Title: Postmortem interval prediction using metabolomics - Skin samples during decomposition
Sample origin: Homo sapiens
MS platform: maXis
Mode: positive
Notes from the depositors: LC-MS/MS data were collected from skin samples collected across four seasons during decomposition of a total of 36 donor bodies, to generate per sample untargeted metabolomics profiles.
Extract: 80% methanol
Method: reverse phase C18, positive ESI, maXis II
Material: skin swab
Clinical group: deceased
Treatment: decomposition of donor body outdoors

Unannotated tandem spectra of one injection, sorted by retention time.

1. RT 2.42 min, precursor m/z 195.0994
m/z | интенсивность
178.090 | 87
177.071 | 63
171.105 | 29
169.140 | 79
89.060 | 100

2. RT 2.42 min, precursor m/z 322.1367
m/z | интенсивность
320.164 | 9
320.113 | 21
315.080 | 3
300.121 | 9
286.138 | 13
286.098 | 8
284.149 | 6
282.108 | 6
279.118 | 4
273.111 | 7
257.185 | 11
256.164 | 8
256.061 | 9
241.220 | 13
237.199 | 7
237.009 | 7
235.065 | 11
234.990 | 11
209.089 | 8
205.072 | 6
202.073 | 4
196.081 | 8
190.081 | 18
189.058 | 10
186.055 | 13
178.080 | 4
173.058 | 8
167.098 | 10
166.078 | 9
153.056 | 8
136.085 | 10
133.063 | 100
116.056 | 11
116.036 | 11

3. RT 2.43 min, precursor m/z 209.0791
m/z | интенсивность
209.077 | 100
204.018 | 5
193.088 | 5
192.130 | 4
191.114 | 8
190.125 | 8
181.126 | 13
181.077 | 14
175.115 | 7
154.162 | 5
153.137 | 10
153.079 | 6
149.066 | 29
149.044 | 6
149.025 | 6
107.053 | 7
105.031 | 10
97.108 | 12
91.054 | 4
83.049 | 6

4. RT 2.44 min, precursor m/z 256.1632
m/z | интенсивность
242.081 | 39
241.091 | 28
241.070 | 19
239.139 | 33
238.145 | 100
237.223 | 47
237.198 | 85
237.155 | 45
237.133 | 38
236.210 | 43
223.102 | 45
219.215 | 40
211.149 | 40
206.071 | 46
201.062 | 20
198.142 | 29
185.140 | 53
166.092 | 22
160.092 | 11
153.069 | 35
150.058 | 37
149.064 | 47
144.101 | 50
141.054 | 62
140.071 | 33
121.108 | 35
114.069 | 53
110.103 | 64
109.067 | 62
105.031 | 49
86.100 | 63
85.094 | 39

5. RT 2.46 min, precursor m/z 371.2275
m/z | интенсивность
369.724 | 54
353.147 | 91
352.026 | 64
344.111 | 54
331.189 | 46
327.199 | 84
327.090 | 42
325.141 | 54
322.099 | 51
309.179 | 62
307.150 | 51
297.145 | 54
283.191 | 55
274.170 | 62
267.103 | 42
259.177 | 55
258.159 | 45
255.146 | 57
250.132 | 71
242.098 | 43
241.029 | 65
234.157 | 54
222.118 | 47
197.106 | 54
197.093 | 56
195.122 | 54
182.124 | 54
172.105 | 57
166.128 | 50
153.020 | 43
135.118 | 46
134.029 | 45
133.085 | 100
111.081 | 47
90.061 | 88
81.070 | 43

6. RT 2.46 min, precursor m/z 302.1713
m/z | интенсивность
302.173 | 100
291.077 | 24
286.133 | 33
285.227 | 23
285.130 | 29
285.107 | 21
284.158 | 21
282.171 | 20
280.030 | 26
275.946 | 30
268.109 | 29
265.206 | 21
256.175 | 24
256.121 | 20
230.122 | 26
223.133 | 25
209.124 | 24
189.047 | 23
188.131 | 21
187.106 | 32
185.119 | 30
185.048 | 20
181.093 | 30
181.052 | 22
179.009 | 31
174.113 | 28
173.126 | 30
173.102 | 34
170.053 | 44
156.103 | 47
139.087 | 21
128.073 | 49
128.055 | 25
128.041 | 21
106.026 | 29
100.078 | 25

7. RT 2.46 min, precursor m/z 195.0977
m/z | интенсивность
195.096 | 100
176.069 | 28
176.050 | 11
166.075 | 16
163.042 | 12
153.026 | 11
149.837 | 3
148.078 | 31
148.052 | 11
138.093 | 12
136.063 | 10
122.059 | 9
120.076 | 12
120.040 | 21

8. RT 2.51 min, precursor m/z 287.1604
m/z | интенсивность
287.159 | 100
285.154 | 23
285.042 | 11
277.130 | 11
268.112 | 12
253.059 | 12
251.143 | 14
251.123 | 14
250.181 | 14
242.161 | 10
230.125 | 14
229.197 | 10
227.138 | 11
209.125 | 10
208.125 | 10
204.141 | 17
196.121 | 9
189.078 | 10
183.120 | 9
181.104 | 12
178.995 | 10
160.080 | 9
159.098 | 13
144.055 | 15
139.111 | 15
139.093 | 12
132.036 | 9
131.039 | 11
129.100 | 11
127.081 | 9
114.087 | 9
114.069 | 9
107.049 | 11
102.056 | 24
90.058 | 9
85.033 | 10

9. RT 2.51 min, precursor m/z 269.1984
m/z | интенсивность
269.195 | 100
262.046 | 11
259.079 | 13
254.156 | 9
253.179 | 14
253.141 | 10
253.111 | 9
252.165 | 17
250.151 | 15
245.031 | 10
234.146 | 25
233.157 | 18
233.119 | 12
229.216 | 10
227.094 | 10
225.158 | 16
222.172 | 15
207.052 | 8
206.166 | 17
206.128 | 11
205.199 | 14
205.017 | 10
190.156 | 12
190.069 | 15
173.104 | 13
168.075 | 14
166.081 | 12
163.068 | 17
160.093 | 7
141.050 | 20
126.049 | 15
123.084 | 18
119.084 | 13
112.086 | 64
105.042 | 12
100.086 | 16

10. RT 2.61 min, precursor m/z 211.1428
m/z | интенсивность
211.142 | 100
209.125 | 1
199.064 | 1
194.117 | 1
193.130 | 1
193.073 | 1
183.153 | 3
175.115 | 1
174.102 | 1
171.108 | 1
169.096 | 1
168.120 | 1
167.160 | 1
167.059 | 1
167.019 | 1
164.105 | 1
155.121 | 1
150.064 | 2
150.044 | 1
149.059 | 13
149.022 | 1
147.049 | 1
141.084 | 1
134.073 | 1
133.102 | 1
130.933 | 1
114.094 | 1
109.098 | 1
105.034 | 2
95.087 | 1
86.098 | 1
81.025 | 1

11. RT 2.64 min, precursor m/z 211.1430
m/z | интенсивность
211.145 | 100
199.035 | 4
190.090 | 3
185.065 | 2
184.137 | 5
183.131 | 2
183.103 | 3
181.035 | 4
175.077 | 3
174.129 | 3
167.075 | 2
164.076 | 3
153.085 | 4
152.100 | 6
150.063 | 7
149.060 | 66
148.974 | 3
133.875 | 2
127.092 | 3
123.086 | 4
114.094 | 5
106.034 | 6
105.037 | 24
98.057 | 2
97.064 | 4

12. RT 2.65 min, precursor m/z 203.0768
m/z | интенсивность
186.116 | 7
185.076 | 33
184.096 | 32
178.989 | 25
174.114 | 30
167.142 | 23
167.094 | 11
167.068 | 12
157.076 | 100
156.114 | 25
156.078 | 15
156.023 | 16
143.102 | 20
125.054 | 21

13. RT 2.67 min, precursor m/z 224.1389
m/z | интенсивность
224.138 | 100
213.082 | 3
208.119 | 2
207.140 | 4
207.097 | 4
207.082 | 2
206.941 | 2
206.093 | 2
205.897 | 1
205.138 | 1
196.142 | 2
189.119 | 5
187.953 | 1
178.125 | 1
167.121 | 2
165.102 | 4
160.963 | 2
159.081 | 2
140.103 | 2
125.096 | 2
123.078 | 2
114.067 | 17
99.044 | 2
85.105 | 2

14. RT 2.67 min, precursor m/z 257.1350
m/z | интенсивность
257.135 | 100
255.121 | 4
253.095 | 5
249.045 | 6
241.155 | 4
241.059 | 4
240.107 | 4
239.186 | 3
236.095 | 3
235.087 | 4
223.216 | 5
222.097 | 4
221.201 | 5
221.062 | 5
220.219 | 5
213.141 | 4
212.172 | 4
199.097 | 4
198.123 | 4
191.040 | 6
188.130 | 3
178.129 | 5
166.131 | 5
165.096 | 7
163.077 | 4
150.031 | 4
142.103 | 4
139.075 | 4
116.076 | 5
107.071 | 6
105.029 | 5
97.093 | 4
97.066 | 4
89.029 | 4
84.083 | 10
83.087 | 5

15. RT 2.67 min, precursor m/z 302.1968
m/z | интенсивность
286.167 | 11
286.127 | 11
285.114 | 41
284.200 | 20
284.071 | 11
283.194 | 16
283.124 | 12
263.020 | 12
260.092 | 12
257.197 | 14
256.186 | 100
255.144 | 15
255.113 | 11
255.053 | 10
251.141 | 11
247.096 | 11
225.092 | 13
224.150 | 12
220.163 | 13
210.077 | 17
209.152 | 14
204.093 | 13
192.175 | 12
192.035 | 17
189.086 | 16
184.137 | 11
183.075 | 10
171.096 | 12
170.039 | 17
160.990 | 11
154.070 | 11
149.138 | 15
137.051 | 16
132.107 | 18
121.104 | 13
117.096 | 16

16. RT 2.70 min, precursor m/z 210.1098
m/z | интенсивность
210.109 | 100
204.856 | 3
192.110 | 4
191.096 | 7
184.118 | 5
173.124 | 6
173.088 | 6
171.065 | 4
166.105 | 3
163.122 | 2
153.092 | 6
151.114 | 6
150.063 | 8
149.058 | 59
141.062 | 5
140.116 | 4
122.049 | 6
111.088 | 7
106.952 | 2
106.109 | 2
106.072 | 5
106.037 | 12
105.034 | 14

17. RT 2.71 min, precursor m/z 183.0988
m/z | интенсивность
183.099 | 100
179.132 | 2
177.978 | 2
173.041 | 4
167.100 | 4
165.099 | 6
165.060 | 2
159.967 | 5
159.942 | 4
155.044 | 3
153.091 | 3
141.960 | 3
138.125 | 4
135.086 | 2
129.065 | 2
97.970 | 4
97.059 | 3
89.050 | 3

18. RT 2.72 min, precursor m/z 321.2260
m/z | интенсивность
321.229 | 18
319.211 | 30
319.162 | 15
307.117 | 14
306.165 | 17
305.211 | 21
303.172 | 17
301.178 | 14
293.165 | 21
283.271 | 14
261.102 | 13
258.178 | 21
249.112 | 17
246.140 | 15
240.169 | 18
229.990 | 18
224.133 | 15
218.117 | 20
215.117 | 14
211.078 | 17
201.105 | 20
190.075 | 16
186.057 | 16
184.082 | 16
182.084 | 17
175.082 | 14
168.143 | 18
165.035 | 21
164.076 | 21
161.117 | 13
143.107 | 100
143.076 | 26
125.100 | 15
120.082 | 33
116.110 | 14
93.067 | 16

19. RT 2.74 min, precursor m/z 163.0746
m/z | интенсивность
163.073 | 100
121.064 | 3
105.035 | 52
94.073 | 12

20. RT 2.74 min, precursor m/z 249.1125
m/z | интенсивность
245.157 | 22
236.001 | 20
233.102 | 44
232.136 | 59
232.083 | 58
219.972 | 71
215.011 | 81
204.102 | 59
199.051 | 41
187.133 | 42
186.035 | 42
185.120 | 74
174.068 | 32
173.084 | 73
170.147 | 59
160.128 | 74
159.082 | 37
159.016 | 66
152.054 | 48
150.127 | 100
139.038 | 61
124.029 | 74
112.067 | 56
111.116 | 66
105.068 | 82

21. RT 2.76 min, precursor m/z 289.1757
m/z | интенсивность
289.175 | 100
287.226 | 12
287.206 | 15
287.179 | 9
287.155 | 16
287.106 | 8
273.072 | 7
264.014 | 9
255.088 | 8
252.141 | 10
242.176 | 11
225.157 | 8
225.128 | 7
225.102 | 7
215.113 | 7
215.030 | 9
210.160 | 15
201.145 | 6
198.185 | 8
196.128 | 7
193.133 | 7
184.171 | 7
183.115 | 7
182.146 | 7
178.134 | 7
177.097 | 15
163.075 | 9
162.073 | 9
157.092 | 9
140.070 | 8
130.088 | 7
126.059 | 9
120.078 | 7
114.092 | 13
86.096 | 7
85.041 | 7

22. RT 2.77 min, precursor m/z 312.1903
m/z | интенсивность
312.190 | 100
310.186 | 23
310.159 | 12
296.123 | 9
296.084 | 8
295.197 | 14
295.148 | 13
294.176 | 11
294.143 | 14
294.079 | 8
293.194 | 8
293.165 | 8
289.019 | 9
283.027 | 8
282.188 | 19
281.171 | 10
280.168 | 25
276.176 | 8
275.152 | 9
262.159 | 12
252.070 | 12
249.085 | 11
237.153 | 11
236.145 | 11
209.037 | 11
182.119 | 8
179.048 | 9
167.056 | 8
152.110 | 16
151.029 | 8
149.059 | 45
131.092 | 12
120.087 | 12
114.065 | 8
107.045 | 7
105.036 | 9

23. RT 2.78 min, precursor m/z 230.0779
m/z | интенсивность
224.170 | 60
213.115 | 67
197.007 | 41
195.101 | 60
194.156 | 97
193.122 | 84
193.102 | 49
188.109 | 68
184.154 | 70
184.097 | 100
177.088 | 53
169.081 | 33
167.106 | 63
166.090 | 52
153.090 | 45
151.052 | 59
143.105 | 64
130.083 | 53
116.065 | 70
109.098 | 63
105.036 | 73
97.105 | 88
96.090 | 63

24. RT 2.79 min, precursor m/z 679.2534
m/z | интенсивность
367.142 | 4
366.134 | 28
366.070 | 2
365.136 | 100
364.999 | 3
338.106 | 13
337.105 | 60

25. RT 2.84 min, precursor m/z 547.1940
m/z | интенсивность
457.087 | 2
399.104 | 2
365.127 | 4
339.073 | 2
339.047 | 3
338.103 | 17
338.055 | 2
337.982 | 2
337.103 | 100
337.025 | 4
336.913 | 2
293.154 | 2
289.154 | 3
275.092 | 2
267.118 | 4
265.141 | 3
235.185 | 2
233.079 | 15
232.089 | 2
216.090 | 2
182.072 | 2
177.091 | 2
171.082 | 2
133.120 | 2
133.059 | 2

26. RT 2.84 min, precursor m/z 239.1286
m/z | интенсивность
233.075 | 15
223.187 | 16
223.149 | 12
223.114 | 21
222.966 | 6
222.150 | 33
222.066 | 13
220.145 | 13
220.125 | 14
212.104 | 28
211.072 | 22
208.148 | 13
206.155 | 19
197.080 | 21
195.099 | 35
192.138 | 24
188.156 | 22
181.114 | 20
180.140 | 34
175.152 | 27
169.127 | 17
168.116 | 31
164.059 | 34
163.076 | 100
162.050 | 27
157.092 | 23
153.079 | 15
125.097 | 15
123.036 | 16
121.049 | 29
117.093 | 29
106.051 | 8
105.035 | 50

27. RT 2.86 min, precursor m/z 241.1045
m/z | интенсивность
241.101 | 100
235.144 | 6
225.121 | 8
224.114 | 4
223.130 | 6
222.154 | 14
219.203 | 9
215.024 | 7
213.140 | 5
207.139 | 4
195.146 | 9
195.075 | 6
194.160 | 2
187.121 | 5
183.072 | 8
182.110 | 6
180.104 | 9
179.109 | 4
176.101 | 6
164.081 | 15
164.062 | 5
163.107 | 6
149.090 | 6
143.110 | 10
141.143 | 8
125.106 | 2
114.052 | 5
109.105 | 9
100.076 | 9

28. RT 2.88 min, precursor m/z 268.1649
m/z | интенсивность
268.164 | 100
266.143 | 5
252.170 | 8
251.161 | 4
251.122 | 7
250.153 | 15
250.138 | 16
250.116 | 16
249.109 | 51
243.054 | 5
240.175 | 3
237.111 | 4
231.069 | 3
223.167 | 4
223.127 | 3
216.077 | 3
204.098 | 3
196.119 | 4
187.078 | 7
184.060 | 3
175.077 | 4
167.057 | 3
163.073 | 4
159.075 | 4
152.046 | 3
142.130 | 4
139.094 | 3
137.054 | 4
130.092 | 4
129.068 | 5
126.066 | 3
115.056 | 5
114.066 | 33
113.053 | 4
111.086 | 4
99.053 | 4

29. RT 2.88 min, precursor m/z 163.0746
m/z | интенсивность
163.073 | 100
125.102 | 5
116.057 | 8
106.038 | 7
105.095 | 2
105.037 | 18
105.021 | 8
89.063 | 10

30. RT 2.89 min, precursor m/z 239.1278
m/z | интенсивность
237.160 | 28
233.069 | 32
225.118 | 27
223.137 | 18
223.099 | 11
222.154 | 30
220.098 | 16
218.154 | 17
215.234 | 6
213.057 | 28
211.143 | 15
193.121 | 20
192.082 | 8
190.883 | 8
181.081 | 15
181.051 | 27
169.087 | 9
164.079 | 52
163.072 | 100
163.037 | 7
159.064 | 32
123.082 | 27
121.060 | 24
117.075 | 18
114.064 | 22
113.131 | 25
105.034 | 70
98.069 | 24
86.099 | 21
81.072 | 28

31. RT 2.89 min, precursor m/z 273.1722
m/z | интенсивность
271.181 | 35
261.155 | 71
257.215 | 22
257.190 | 44
257.107 | 69
256.186 | 72
256.132 | 68
254.166 | 33
254.130 | 35
249.029 | 31
238.969 | 46
228.159 | 64
225.026 | 23
224.140 | 56
210.151 | 41
207.177 | 81
207.133 | 74
198.146 | 41
195.105 | 60
191.104 | 60
189.112 | 51
182.151 | 82
181.126 | 62
177.003 | 100
173.068 | 86
162.019 | 27
133.006 | 49
130.981 | 19
129.096 | 78
119.049 | 68
118.087 | 80
115.052 | 59
107.072 | 78

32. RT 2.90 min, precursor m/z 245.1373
m/z | интенсивность
245.138 | 100
243.212 | 7
235.043 | 7
229.153 | 7
229.113 | 10
228.176 | 5
228.114 | 12
227.167 | 6
227.131 | 12
217.170 | 7
217.133 | 7
210.103 | 5
203.022 | 6
201.165 | 7
198.186 | 7
189.111 | 9
187.123 | 5
184.073 | 7
171.068 | 7
143.101 | 6
141.137 | 3
141.113 | 2
140.906 | 2
139.110 | 6
135.109 | 3
132.104 | 7
130.078 | 7
125.085 | 6
105.038 | 5
98.109 | 7

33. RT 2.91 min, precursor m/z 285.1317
m/z | интенсивность
285.133 | 100
283.215 | 42
283.127 | 22
267.238 | 21
267.114 | 25
265.246 | 28
265.115 | 24
252.173 | 33
251.198 | 24
249.153 | 21
247.233 | 36
238.148 | 30
235.091 | 25
234.150 | 23
234.120 | 38
231.105 | 25
225.162 | 31
225.068 | 25
212.142 | 24
199.095 | 33
196.996 | 22
191.091 | 22
170.063 | 34
167.139 | 26
167.034 | 27
166.087 | 22
151.072 | 27
141.106 | 30
136.122 | 24
130.073 | 28
125.098 | 25
112.087 | 23
111.078 | 25
102.060 | 23
97.046 | 27
95.088 | 31

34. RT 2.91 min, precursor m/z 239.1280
m/z | интенсивность
223.154 | 16
222.170 | 13
222.141 | 13
221.972 | 16
221.147 | 18
214.974 | 18
204.155 | 10
203.135 | 10
203.102 | 9
196.990 | 18
195.119 | 10
181.049 | 18
181.017 | 14
177.160 | 13
175.112 | 13
170.053 | 18
167.086 | 11
166.161 | 19
164.084 | 28
163.073 | 100
163.045 | 14
135.113 | 14
123.120 | 18
117.037 | 25
114.044 | 17
112.090 | 12
105.038 | 16
84.078 | 18
76.027 | 15

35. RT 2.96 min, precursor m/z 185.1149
m/z | интенсивность
185.114 | 100
177.129 | 1
169.083 | 6
168.082 | 3
167.107 | 3
166.132 | 4
166.093 | 3
166.053 | 3
163.119 | 4
157.089 | 4
154.043 | 4
141.089 | 4
138.126 | 5
126.054 | 4
121.086 | 3
97.098 | 3

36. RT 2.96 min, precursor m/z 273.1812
m/z | интенсивность
273.180 | 100
256.135 | 9
256.109 | 5
255.172 | 9
254.175 | 12
254.097 | 8
229.052 | 7
228.121 | 7
227.166 | 11
226.175 | 6
225.159 | 6
221.075 | 7
214.159 | 7
211.146 | 6
210.140 | 11
206.041 | 6
189.111 | 5
188.094 | 8
182.162 | 6
181.072 | 6
175.099 | 6
174.097 | 6
173.054 | 6
170.084 | 7
168.180 | 7
165.152 | 5
160.076 | 6
158.045 | 5
149.063 | 6
142.093 | 8
132.098 | 10
118.082 | 6
113.078 | 5
112.071 | 14
99.079 | 5
84.061 | 7

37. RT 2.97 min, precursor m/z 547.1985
m/z | интенсивность
545.274 | 5
545.217 | 3
544.339 | 3
455.217 | 2
451.220 | 2
433.217 | 3
429.189 | 3
423.195 | 2
392.173 | 3
339.082 | 4
338.111 | 25
337.104 | 100
337.014 | 3
320.158 | 3
315.347 | 3
305.117 | 3
286.164 | 5
286.138 | 6
285.130 | 19
285.090 | 3
279.096 | 3
276.132 | 3
267.156 | 5
263.076 | 3
253.069 | 4
242.074 | 2
234.013 | 3
233.149 | 3
233.074 | 13
230.146 | 3
222.087 | 4
182.975 | 3
140.049 | 4
116.071 | 3
114.070 | 3
90.055 | 4

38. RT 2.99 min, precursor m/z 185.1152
m/z | интенсивность
185.114 | 100
181.125 | 3
166.096 | 4
151.110 | 4
149.087 | 2
138.087 | 5
123.097 | 4
121.061 | 4
111.122 | 4
109.105 | 5
109.065 | 4

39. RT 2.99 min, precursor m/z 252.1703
m/z | интенсивность
252.167 | 100
250.109 | 4
243.006 | 3
236.127 | 4
235.187 | 3
235.155 | 11
235.131 | 4
234.154 | 4
233.057 | 4
230.131 | 3
229.044 | 3
226.120 | 5
219.059 | 5
215.052 | 4
215.026 | 4
215.008 | 3
214.113 | 4
211.028 | 4
202.155 | 5
190.999 | 4
167.102 | 2
159.056 | 6
155.054 | 4
150.121 | 5
143.109 | 3
139.114 | 14
136.076 | 6
130.098 | 4
128.106 | 4
121.098 | 4
121.058 | 4
114.066 | 64
105.034 | 5
99.050 | 5
93.072 | 4
88.114 | 5

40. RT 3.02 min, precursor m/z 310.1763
m/z | интенсивность
308.249 | 47
308.145 | 88
295.232 | 52
294.167 | 40
293.202 | 95
293.167 | 76
292.156 | 75
292.134 | 49
289.127 | 49
288.197 | 41
270.134 | 65
266.209 | 52
266.178 | 60
266.168 | 42
265.144 | 47
263.111 | 47
259.070 | 81
223.116 | 44
221.071 | 43
211.145 | 63
210.154 | 51
209.162 | 100
207.143 | 55
205.858 | 38
193.141 | 54
183.096 | 63
173.101 | 58
165.094 | 54
165.057 | 82
153.039 | 38
149.060 | 57
140.115 | 60
140.039 | 45
114.070 | 44
105.034 | 75
99.044 | 95
